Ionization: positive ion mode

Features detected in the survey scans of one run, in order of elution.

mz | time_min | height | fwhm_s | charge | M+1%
127.458 | 18.05 | 1.5e1 | 12 | - | -
153.954 | 18.05 | 1.4e1 | 2 | - | -
414.728 | 18.05 | 4.4e1 | 8 | 1 | 37
410.760 | 18.05 | 2.4e1 | 6 | - | -
185.918 | 18.06 | 2.1e1 | 5 | - | -
133.975 | 18.06 | 1.9e1 | 10 | - | -
166.443 | 18.06 | 1.1e1 | 7 | - | -
165.451 | 18.07 | 4.4e1 | 6 | - | -
110.521 | 18.07 | 2.2e1 | 5 | - | -
144.978 | 18.07 | 2.0e1 | 5 | - | -
126.973 | 18.07 | 1.4e1 | 3 | - | -
112.023 | 18.08 | 2.0e1 | 8 | - | -
288.872 | 18.08 | 1.3e1 | 5 | - | -
287.877 | 18.09 | 6.9e1 | 9 | - | -
363.768 | 18.09 | 3.1e1 | 4 | - | -
185.915 | 18.09 | 1.3e1 | 4 | - | -
275.881 | 18.10 | 3.0e1 | 6 | - | -
194.922 | 18.10 | 1.3e1 | 5 | - | -
193.921 | 18.12 | 6.6e1 | 5 | - | -
115.971 | 18.12 | 3.7e1 | 7 | - | -
223.900 | 18.12 | 1.8e1 | 5 | - | -
144.938 | 18.12 | 1.7e1 | 5 | - | -
187.956 | 18.12 | 1.2e1 | 6 | - | -
111.976 | 18.13 | 7.4e1 | 14 | - | -
145.934 | 18.13 | 3.5e1 | 10 | - | -
112.965 | 18.13 | 3.4e1 | 9 | - | -
276.882 | 18.13 | 2.4e1 | 6 | - | -
125.472 | 18.13 | 1.2e1 | 9 | - | -
134.477 | 18.13 | 1.2e1 | 4 | - | -
386.810 | 18.14 | 1.2e1 | 6 | - | -
414.722 | 18.15 | 4.6e1 | 5 | - | -
275.886 | 18.15 | 2.9e1 | 5 | - | -
102.014 | 18.15 | 1.7e1 | 4 | - | -
217.858 | 18.16 | 1.4e1 | 5 | - | -
117.938 | 18.16 | 1.7e1 | 5 | - | -
285.877 | 18.16 | 1.2e1 | 4 | - | -
185.960 | 18.17 | 1.9e1 | 5 | - | -
256.875 | 18.17 | 1.8e1 | 7 | - | -
385.803 | 18.17 | 1.2e1 | 4 | - | -
293.836 | 18.18 | 5.7e1 | 7 | - | -
193.917 | 18.20 | 5.6e1 | 8 | - | -
338.835 | 18.20 | 3.4e1 | 9 | - | -
182.984 | 18.22 | 7.6e1 | 7 | - | -
171.989 | 18.22 | 1.2e1 | 7 | - | -
143.962 | 18.24 | 5.0e1 | 32 | - | -
410.757 | 18.24 | 1.8e1 | 5 | - | -
131.932 | 18.24 | 1.2e1 | 6 | - | -
115.971 | 18.25 | 3.6e1 | 3 | - | -
363.780 | 18.25 | 2.8e1 | 8 | - | -
159.966 | 18.26 | 5.0e1 | 5 | - | -
145.931 | 18.27 | 2.4e1 | 4 | - | -
414.721 | 18.27 | 2.0e1 | 9 | - | -
408.764 | 18.27 | 3.1e1 | 5 | - | -
131.973 | 18.28 | 1.3e1 | 4 | - | -
112.018 | 18.28 | 1.2e1 | 4 | - | -
114.970 | 18.29 | 5.5e1 | 7 | - | -
287.885 | 18.29 | 3.3e1 | 4 | - | -
263.860 | 18.30 | 3.7e1 | 12 | - | -
241.883 | 18.30 | 2.4e1 | 4 | - | -
275.876 | 18.32 | 1.9e1 | 5 | - | -
291.848 | 18.35 | 1.4e1 | 3 | - | -
236.941 | 18.35 | 1.2e1 | 5 | - | -
293.839 | 18.36 | 1.7e1 | 5 | - | -
338.824 | 18.37 | 2.4e1 | 5 | - | -
126.968 | 18.38 | 1.6e1 | 9 | - | -
102.020 | 18.38 | 1.2e1 | 5 | - | -
112.963 | 18.38 | 2.1e1 | 6 | - | -
139.969 | 18.39 | 5.7e1 | 11 | - | -
146.940 | 18.39 | 1.9e1 | 6 | - | -
184.985 | 18.39 | 1.4e1 | 7 | - | -
156.968 | 18.40 | 2.4e1 | 6 | - | -
158.007 | 18.40 | 1.5e1 | 6 | - | -
111.027 | 18.40 | 1.3e1 | 3 | - | -
140.998 | 18.40 | 1.3e1 | 5 | - | -
193.915 | 18.41 | 4.3e1 | 7 | - | -
107.957 | 18.41 | 1.6e1 | 6 | - | -
114.968 | 18.42 | 3.2e1 | 5 | - | -
112.958 | 18.43 | 1.6e1 | 9 | - | -
182.977 | 18.44 | 3.8e1 | 16 | - | -
241.881 | 18.48 | 1.9e1 | 4 | - | -
408.763 | 18.49 | 1.7e1 | 6 | - | -
246.856 | 18.49 | 4.9e1 | 10 | - | -
143.963 | 18.49 | 4.8e1 | 14 | - | -
263.857 | 18.50 | 2.5e1 | 12 | - | -
293.841 | 18.52 | 1.2e1 | 6 | - | -
112.961 | 18.53 | 1.5e1 | 6 | - | -
145.931 | 18.54 | 3.2e1 | 4 | - | -
154.969 | 18.54 | 1.5e1 | 4 | - | -
111.974 | 18.55 | 1.7e1 | 4 | - | -
235.865 | 18.55 | 1.4e1 | 9 | - | -
258.882 | 18.56 | 5.2e1 | 6 | - | -
107.954 | 18.59 | 1.8e1 | 5 | - | -
135.947 | 18.60 | 2.2e1 | 4 | - | -
117.939 | 18.61 | 3.7e1 | 16 | - | -
101.971 | 18.62 | 1.1e1 | 6 | - | -
107.959 | 18.63 | 2.1e1 | 9 | - | -
156.970 | 18.63 | 1.2e1 | 4 | - | -
102.018 | 18.65 | 1.2e1 | 9 | - | -
114.967 | 18.68 | 1.8e1 | 7 | - | -
154.969 | 18.69 | 1.6e1 | 7 | - | -
118.947 | 18.70 | 7.3e1 | 54 | - | -
107.954 | 18.70 | 2.1e1 | 14 | - | -
193.917 | 18.71 | 2.6e1 | 11 | - | -
186.953 | 18.71 | 2.5e1 | 3 | - | -
146.939 | 18.71 | 2.3e1 | 5 | - | -
246.860 | 18.72 | 2.5e1 | 11 | - | -
163.943 | 18.74 | 1.9e1 | 6 | - | -
117.942 | 18.75 | 3.9e1 | 5 | - | -
263.861 | 18.75 | 2.3e1 | 4 | - | -
246.854 | 18.76 | 2.3e1 | 8 | - | -
146.945 | 18.80 | 2.1e1 | 5 | - | -
158.003 | 18.81 | 1.3e1 | 18 | - | -
159.971 | 18.85 | 1.7e1 | 11 | - | -
258.877 | 18.86 | 3.1e1 | 11 | 1 | 29
100.936 | 18.87 | 2.1e1 | 9 | - | -
182.964 | 18.87 | 1.5e1 | 5 | - | -
135.949 | 18.89 | 3.2e1 | 16 | - | -
159.965 | 18.89 | 1.8e1 | 9 | - | -
114.968 | 18.91 | 1.6e1 | 4 | - | -
146.939 | 18.92 | 2.6e1 | 12 | - | -
130.967 | 18.93 | 4.7e1 | 8 | - | -
186.952 | 18.95 | 3.0e1 | 7 | - | -
107.957 | 18.95 | 2.6e1 | 9 | - | -
139.967 | 18.98 | 2.4e1 | 11 | - | -
145.932 | 19.00 | 3.8e1 | 4 | - | -
135.948 | 19.02 | 3.4e1 | 5 | - | -
163.946 | 19.02 | 1.8e1 | 9 | - | -
453.746 | 19.02 | 1.1e1 | 3 | - | -
408.769 | 19.04 | 1.6e1 | 4 | - | -
100.937 | 19.04 | 1.6e1 | 5 | - | -
142.960 | 19.05 | 2.0e1 | 4 | - | -
142.964 | 19.06 | 2.6e1 | 13 | - | -
182.962 | 19.08 | 1.2e1 | 5 | - | -
146.935 | 19.10 | 2.3e1 | 4 | - | -
258.875 | 19.12 | 2.4e1 | 7 | - | -
149.952 | 19.13 | 1.3e1 | 2 | - | -
100.936 | 19.14 | 1.8e1 | 8 | - | -
117.939 | 19.14 | 4.6e1 | 25 | - | -
107.957 | 19.14 | 2.5e1 | 16 | - | -
145.934 | 19.16 | 5.0e1 | 20 | - | -
114.973 | 19.19 | 1.4e1 | 6 | - | -
186.955 | 19.20 | 2.4e1 | 4 | - | -
159.968 | 19.21 | 1.8e1 | 13 | - | -
142.968 | 19.22 | 2.3e1 | 6 | - | -
246.857 | 19.23 | 1.4e1 | 6 | - | -
146.944 | 19.26 | 2.0e1 | 5 | - | -
100.939 | 19.26 | 1.9e1 | 7 | - | -
159.969 | 19.27 | 1.3e1 | 4 | - | -
139.970 | 19.30 | 1.7e1 | 5 | - | -
241.882 | 19.30 | 1.2e1 | 3 | - | -
158.964 | 19.31 | 6.7e1 | 5 | - | -
186.954 | 19.31 | 1.8e1 | 3 | - | -
100.937 | 19.38 | 1.4e1 | 4 | - | -
186.954 | 19.39 | 2.7e1 | 6 | - | -
107.955 | 19.39 | 1.8e1 | 7 | - | -
163.937 | 19.42 | 1.4e1 | 4 | - | -
159.966 | 19.42 | 1.5e1 | 5 | - | -
142.964 | 19.43 | 1.7e1 | 7 | - | -
139.973 | 19.47 | 1.5e1 | 3 | - | -
